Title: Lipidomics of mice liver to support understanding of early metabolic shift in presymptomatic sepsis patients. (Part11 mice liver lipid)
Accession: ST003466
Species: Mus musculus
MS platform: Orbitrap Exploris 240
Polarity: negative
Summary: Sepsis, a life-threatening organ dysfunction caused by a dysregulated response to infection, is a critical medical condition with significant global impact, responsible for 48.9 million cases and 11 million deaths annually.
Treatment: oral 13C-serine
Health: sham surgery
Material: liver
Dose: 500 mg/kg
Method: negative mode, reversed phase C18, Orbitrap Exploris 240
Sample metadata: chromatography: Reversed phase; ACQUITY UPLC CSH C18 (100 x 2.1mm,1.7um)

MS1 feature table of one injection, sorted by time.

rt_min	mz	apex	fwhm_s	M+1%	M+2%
0.95	255.822	9.0e4	14	-	-
0.96	207.837	1.3e5	16	-	-
0.96	224.027	1.1e5	4	-	-
0.97	325.184	2.7e5	11	25	-
0.97	483.311	2.5e5	3	35	-
0.97	293.179	1.3e5	3	-	-
0.98	872.246	1.4e5	3	-	-
0.99	680.318	4.6e5	3	33	-
0.99	742.288	3.9e5	3	48	18
0.99	810.275	2.1e5	3	44	-
0.99	602.301	1.3e5	3	-	-
0.99	664.292	1.2e5	3	-	-
0.99	878.262	1.0e5	2	-	-
0.99	551.984	9.7e4	4	-	-
0.99	748.304	9.7e4	4	-	-
0.99	257.819	9.2e4	15	-	-
1.00	552.309	9.4e4	3	-	-
1.01	313.078	5.8e5	3	19	13
1.01	359.084	1.3e5	4	-	-
1.01	534.060	1.1e5	5	-	-
1.02	489.050	5.5e5	3	37	19
1.02	852.181	9.8e4	3	-	-
1.03	654.236	5.2e5	3	42	-
1.03	592.266	4.5e5	3	45	-
1.03	722.223	3.0e5	3	-	-
1.03	656.317	2.5e5	3	-	-
1.03	718.288	2.3e5	5	-	-
1.03	640.247	2.1e5	3	-	-
1.03	565.012	1.6e5	5	34	-
1.03	475.052	1.4e5	5	-	-
1.03	784.194	1.3e5	3	-	-
1.03	660.253	1.2e5	3	-	-
1.03	622.246	1.1e5	5	-	-
1.04	523.968	2.6e5	3	-	-
1.06	435.082	6.0e5	3	30	-
1.06	425.053	2.4e5	3	-	-
1.06	538.315	1.8e5	4	-	-
1.06	427.051	1.0e5	3	-	-
1.07	203.087	4.9e5	4	-	-
1.07	694.288	4.5e5	3	39	-
1.07	632.318	4.4e5	3	32	-
1.07	470.019	3.9e5	3	-	-
1.07	582.002	3.9e5	3	-	-
1.07	583.002	2.8e5	3	55	-
1.07	519.995	2.5e5	4	54	-
1.07	471.020	2.3e5	3	-	-
1.07	530.024	2.0e5	2	-	-
1.07	203.074	1.8e5	4	-	-
1.07	546.075	1.7e5	3	-	-
1.07	504.310	1.6e5	3	-	-
1.07	343.994	1.2e5	8	-	-
1.07	808.263	9.8e4	3	-	-
1.07	227.493	8.8e4	5	-	-
1.07	824.247	8.7e4	3	-	-
1.08	571.973	6.3e5	3	41	62
1.08	373.045	6.3e5	3	24	26
1.08	845.165	6.1e5	3	-	-
1.08	547.073	5.6e5	4	39	24
1.08	846.166	5.6e5	3	72	-
1.08	475.071	5.2e5	3	39	84
1.08	515.957	4.3e5	4	27	-
1.08	571.053	3.9e5	4	-	-
1.08	519.078	3.8e5	3	35	-
1.08	544.997	2.5e5	5	-	-
1.08	201.071	2.2e5	4	-	-
1.08	864.089	2.1e5	3	-	-
1.08	507.938	2.0e5	5	-	-
1.08	423.074	2.0e5	3	-	-
1.08	762.275	1.9e5	4	-	-
1.08	866.088	1.8e5	3	-	-
1.08	554.302	1.8e5	3	-	-
1.08	516.024	1.6e5	3	-	-
1.08	560.983	1.5e5	3	-	-
1.08	698.222	1.5e5	3	-	-
1.08	609.038	1.2e5	5	-	-
1.08	305.917	1.1e5	23	-	-
1.08	892.232	1.1e5	4	-	-
1.08	227.496	9.9e4	5	-	-
1.09	568.265	3.7e5	3	-	-
1.09	221.155	2.2e5	3	-	-
1.09	534.968	1.9e5	3	-	-
1.09	339.200	1.8e5	10	-	-
1.10	535.019	3.2e5	5	29	-
1.11	217.866	8.8e4	17	-	-
1.12	526.294	1.2e5	3	38	-
1.13	533.059	3.0e5	6	46	28
1.14	255.822	9.5e4	17	-	-
1.15	609.038	3.3e5	3	40	33
1.16	590.346	3.4e5	3	31	-
1.20	207.837	1.5e5	15	-	-
1.20	205.840	1.3e5	14	-	-
1.21	446.385	2.0e5	3	30	-
1.21	297.047	1.1e5	3	25	-
1.21	257.819	9.3e4	19	-	-
1.22	607.077	1.3e5	4	47	34
1.25	507.975	1.7e5	3	32	52
1.25	283.031	1.5e5	3	-	-
1.25	497.946	1.1e5	3	19	69
1.26	215.868	9.9e4	18	-	-
1.29	473.283	9.9e4	4	-	-
